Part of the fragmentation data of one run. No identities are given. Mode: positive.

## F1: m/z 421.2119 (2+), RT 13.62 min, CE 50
strong (>30%): 426.8448 228.4464 228.4331 228.4009 228.3846 201.1989 129.1026

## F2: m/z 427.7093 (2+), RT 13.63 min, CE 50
strong (>30%): 611.2531 483.1935 411.2101 372.2274 311.1471 228.4268 155.0455 129.1026
medium (5-30%): 658.5445 630.4627 603.3993 456.6335 244.1658 197.1038 176.8724 172.1688 154.5632 147.1128 127.0867 118.4135 115.0866 95.0601

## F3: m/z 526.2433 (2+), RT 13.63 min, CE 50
strong (>30%): 766.3476 228.4340 228.4016 228.1366 110.0714
medium (5-30%): 416.8025 225.6311

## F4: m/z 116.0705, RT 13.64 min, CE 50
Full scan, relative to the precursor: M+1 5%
strong (>30%): 70.0650
medium (5-30%): 116.0705

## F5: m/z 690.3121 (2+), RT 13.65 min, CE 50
strong (>30%): 228.4175 187.1081
medium (5-30%): 956.5703 897.2505 454.2302 431.5649 412.5866 143.0818

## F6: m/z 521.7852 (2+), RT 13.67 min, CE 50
strong (>30%): 228.4235
medium (5-30%): 616.3423 569.3400 305.4517 257.7343 131.8812 129.1029

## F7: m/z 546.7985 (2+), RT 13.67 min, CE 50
strong (>30%): 228.4176 155.0818 127.0862
medium (5-30%): 546.7917 228.6258 228.4755 228.3552 129.1019

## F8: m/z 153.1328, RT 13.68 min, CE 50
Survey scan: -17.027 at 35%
strong (>30%): 89.0974
medium (5-30%): 136.1060 123.9969 75.8813

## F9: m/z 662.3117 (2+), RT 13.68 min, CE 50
strong (>30%): 228.4119
medium (5-30%): 624.8544 270.2624 220.6385

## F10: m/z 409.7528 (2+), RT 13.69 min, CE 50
strong (>30%): 231.0986 228.4342 228.4018 203.1021 129.1025 86.0963
medium (5-30%): 639.0051 568.5448 239.6222 225.3718 187.1446 140.0699 102.8210

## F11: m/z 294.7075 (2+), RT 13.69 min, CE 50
strong (>30%): 129.1022 86.0964 84.0807 72.0807
medium (5-30%): 479.9461 275.2068 230.1482 228.4172 175.4838 147.1133 130.0868

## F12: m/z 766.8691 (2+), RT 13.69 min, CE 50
strong (>30%): 1090.5247 228.4114
medium (5-30%): 1450.3707 1091.5439 516.2344 318.1324 217.1450

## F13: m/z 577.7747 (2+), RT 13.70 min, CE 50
strong (>30%): 556.0248 471.7058 462.9283 262.1388 228.4159 173.1294 171.0758 147.1135 129.1025 127.0867
medium (5-30%): 358.9765 290.4911

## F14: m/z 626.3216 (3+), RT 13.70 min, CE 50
strong (>30%): 228.4286 228.3961
medium (5-30%): 1496.2501 1092.5126 1010.4107 649.4292 559.1422 465.1477

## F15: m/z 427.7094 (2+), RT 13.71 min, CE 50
strong (>30%): 611.2539 483.1948 228.4357 228.4050
medium (5-30%): 583.2602 167.8396 155.0446 129.1028 106.4083 96.5114

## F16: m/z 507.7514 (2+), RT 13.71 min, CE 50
strong (>30%): 228.4370 228.4050
medium (5-30%): 557.2791 423.4577 345.9814 197.0035 145.6906 115.1082 114.4230

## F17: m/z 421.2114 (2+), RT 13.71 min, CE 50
strong (>30%): 228.4319 228.3994
medium (5-30%): 684.7314 227.1856 195.5029

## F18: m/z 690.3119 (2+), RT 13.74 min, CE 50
strong (>30%): 228.4104
medium (5-30%): 837.9978 799.9984 791.0333 673.1364 657.9257 228.4410

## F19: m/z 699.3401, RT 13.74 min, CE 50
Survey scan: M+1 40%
strong (>30%): 699.3442 269.9688 187.1080 169.1090 112.0872 84.0806
medium (5-30%): 558.4132

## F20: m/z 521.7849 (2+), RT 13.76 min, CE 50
strong (>30%): 228.4179
medium (5-30%): 284.5607 282.4798 209.7227 204.6799 135.8850 129.1024 115.0393

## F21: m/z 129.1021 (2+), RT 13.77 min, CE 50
strong (>30%): 120.5890 84.0807 78.5602
medium (5-30%): 228.4291 228.3974 223.1439 169.0970 139.0867 129.1022 113.0342 111.0920 92.5576 64.5626 57.0699 55.0542 51.0573
weak (<5%): 186.1247 184.1088 181.0975 167.0816 141.1021 121.0906 112.0761 85.0839 85.0399 84.0445 67.0544 56.0495

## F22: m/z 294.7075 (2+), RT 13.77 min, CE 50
strong (>30%): 129.1021 86.0964 84.0807 72.0807
medium (5-30%): 230.1501 228.4267 185.1654 147.1133 130.0865 74.0601
weak (<5%): 489.3407 385.4510 376.2571 275.2088 257.2014 227.3171 111.0923 101.1089 84.0444 69.0698 62.6002

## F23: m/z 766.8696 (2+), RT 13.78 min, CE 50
strong (>30%): 1090.5073 228.4228
medium (5-30%): 787.2251 771.2834 268.6049 187.0712 184.3023 170.0170 154.3746

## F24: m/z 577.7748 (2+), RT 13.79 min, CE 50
strong (>30%): 228.4106
medium (5-30%): 536.3765 434.6676 388.2229 179.5824 171.0768 167.1767 143.0813 129.1023

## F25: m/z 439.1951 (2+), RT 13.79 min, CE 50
strong (>30%): 129.1021 124.0393
medium (5-30%): 673.3253 494.2621 296.3135 232.0839 228.4247 193.3801 113.0714

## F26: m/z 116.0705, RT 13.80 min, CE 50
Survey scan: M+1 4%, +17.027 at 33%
strong (>30%): 70.0650
medium (5-30%): 116.0705

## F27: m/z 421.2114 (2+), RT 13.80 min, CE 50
strong (>30%): 228.4382 228.4064
medium (5-30%): 208.3056 178.0499 118.3191 115.9413 112.7608

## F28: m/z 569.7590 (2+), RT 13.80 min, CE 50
strong (>30%): 228.4183
medium (5-30%): 1105.8818 471.6681 401.4472 293.7793 288.7838 284.5670 219.7392 183.9743 124.2744

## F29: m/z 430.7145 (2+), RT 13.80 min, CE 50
strong (>30%): 228.4316 228.3999
medium (5-30%): 318.4588 180.1103 150.6842 147.5448 94.8926

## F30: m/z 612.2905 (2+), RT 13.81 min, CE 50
strong (>30%): 353.2553 309.8123 228.4282
medium (5-30%): 563.9497

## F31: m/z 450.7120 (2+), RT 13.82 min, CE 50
strong (>30%): 228.4326 228.4000 187.1092 127.0867
medium (5-30%): 586.4105 566.2390 229.3338 187.9130 162.7044 97.0950

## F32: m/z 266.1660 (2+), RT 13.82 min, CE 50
strong (>30%): 110.0712 84.0807
medium (5-30%): 403.2262 249.1369 228.4068 70.0651
weak (<5%): 312.7961 251.5253 202.7237 182.7862 121.0428 112.0868 106.6157 97.0125 93.8901 91.6431 86.0970 83.0606 82.8039 72.0809 71.1100 58.6943 57.7761

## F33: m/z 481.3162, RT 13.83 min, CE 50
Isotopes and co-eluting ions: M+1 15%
strong (>30%): 225.1269 168.0691 126.9263 84.0809 70.0652 58.0651

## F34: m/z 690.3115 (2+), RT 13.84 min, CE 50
strong (>30%): 228.4175
medium (5-30%): 454.2274 187.1080 181.7099 143.0820

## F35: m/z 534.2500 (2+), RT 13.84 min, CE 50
strong (>30%): 228.4176
medium (5-30%): 608.9708 481.2501

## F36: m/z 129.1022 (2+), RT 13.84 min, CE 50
strong (>30%): 120.5889 84.0807
medium (5-30%): 228.4353 228.4037 223.1442 169.0977 129.1022 92.5576 78.5602 64.5627 57.0699 55.0542 51.0573
weak (<5%): 184.1082 181.0976 167.0812 139.0867 121.0900 113.0346 112.1119 112.0760 111.5837 111.0916 101.1070 85.0397 84.0445 67.0542 56.0495

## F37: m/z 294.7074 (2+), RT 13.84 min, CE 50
strong (>30%): 129.1022 86.0964 84.0807 72.0807
medium (5-30%): 376.2563 230.1511 228.4057 185.1655 147.1143 130.0867 69.0701
weak (<5%): 489.3444 275.2052 228.4308 209.3009 157.5164 143.8956 136.0760 126.9679 105.1879 97.0950 84.0444 78.6489 78.2203 65.5005 62.9944

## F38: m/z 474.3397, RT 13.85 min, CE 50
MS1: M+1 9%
strong (>30%): 228.4095 70.0651
medium (5-30%): 292.0270 228.4586 183.5630 141.8059

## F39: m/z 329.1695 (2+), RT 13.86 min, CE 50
strong (>30%): 228.4082 84.0807 84.0444
medium (5-30%): 390.9881 279.6028 129.1024 102.3877 94.3220 93.9298 70.0652

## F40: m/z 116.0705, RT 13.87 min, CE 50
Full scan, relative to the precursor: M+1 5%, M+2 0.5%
strong (>30%): 70.0651
medium (5-30%): 116.0706

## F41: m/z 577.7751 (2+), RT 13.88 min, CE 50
strong (>30%): 997.9156 898.3298 388.2178 228.4301 228.4004 195.1942 171.0762 150.9355 143.0814 129.1023 123.2736

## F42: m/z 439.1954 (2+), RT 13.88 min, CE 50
strong (>30%): 228.4365 228.4039
medium (5-30%): 808.2174 673.3260 513.1841 433.8644 124.0395 100.3321

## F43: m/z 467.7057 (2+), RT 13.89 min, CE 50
strong (>30%): 730.3373 228.4173 124.0394
medium (5-30%): 562.6113 491.2899 418.2797 345.5905 249.0231 188.0388 183.7806 171.0752 165.4342 143.0814 132.1732 130.2474 121.9356 113.7591 113.0707

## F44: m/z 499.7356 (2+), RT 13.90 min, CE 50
strong (>30%): 228.4365 228.4041
medium (5-30%): 583.8985 263.2714 245.9014 168.0684 159.0775 143.7404 142.1371 141.0658 127.0869

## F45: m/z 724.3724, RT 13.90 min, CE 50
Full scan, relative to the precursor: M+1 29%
strong (>30%): 724.3749
medium (5-30%): 707.3431 511.2502 405.8543 398.2106 244.1292 197.1030 184.9528 169.1075 127.0868 112.0868 86.0601

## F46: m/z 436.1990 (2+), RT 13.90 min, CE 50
strong (>30%): 228.4254
medium (5-30%): 487.2303 300.9328 228.6884 191.0494 187.4643 187.1077

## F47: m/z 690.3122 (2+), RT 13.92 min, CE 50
strong (>30%): 798.3439 628.2708 454.2289 187.1078 171.0767
medium (5-30%): 1193.5339 1037.4713 926.3922 898.3911 895.3889 770.3384 756.3221 728.3251 600.2770 448.1974 357.1801 324.1299 244.1282 228.4179 217.1326 186.1913 160.8164 159.8453 155.0821 143.0815

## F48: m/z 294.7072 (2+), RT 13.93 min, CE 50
strong (>30%): 228.4043 129.1025 84.0807 72.0808
medium (5-30%): 415.9172 228.4352 130.0988 98.1024 95.7134 86.0965 72.0762

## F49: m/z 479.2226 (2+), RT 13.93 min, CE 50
strong (>30%): 228.4342 228.4018
medium (5-30%): 714.3178 648.4661 511.2300 466.9144 365.7121 225.1441 197.1046 137.2414 129.0655

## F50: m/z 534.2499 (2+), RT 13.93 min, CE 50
strong (>30%): 481.2515 228.4534 228.4019
medium (5-30%): 1049.7690 209.5880 182.9011 124.0917 122.2176

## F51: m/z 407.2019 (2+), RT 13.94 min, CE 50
strong (>30%): 407.2021 228.4545 228.4065 225.3642 86.0600
medium (5-30%): 745.9694 697.9668 564.5135 147.2710 139.6735 113.4802 90.2435 85.4739

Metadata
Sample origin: Escherichia coli
MS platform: Thermo Orbitrap Exploris 240
Sample: time: 4 h; strain: clinical isolate; material: culture supernatant; dose: 4x MIC
Study: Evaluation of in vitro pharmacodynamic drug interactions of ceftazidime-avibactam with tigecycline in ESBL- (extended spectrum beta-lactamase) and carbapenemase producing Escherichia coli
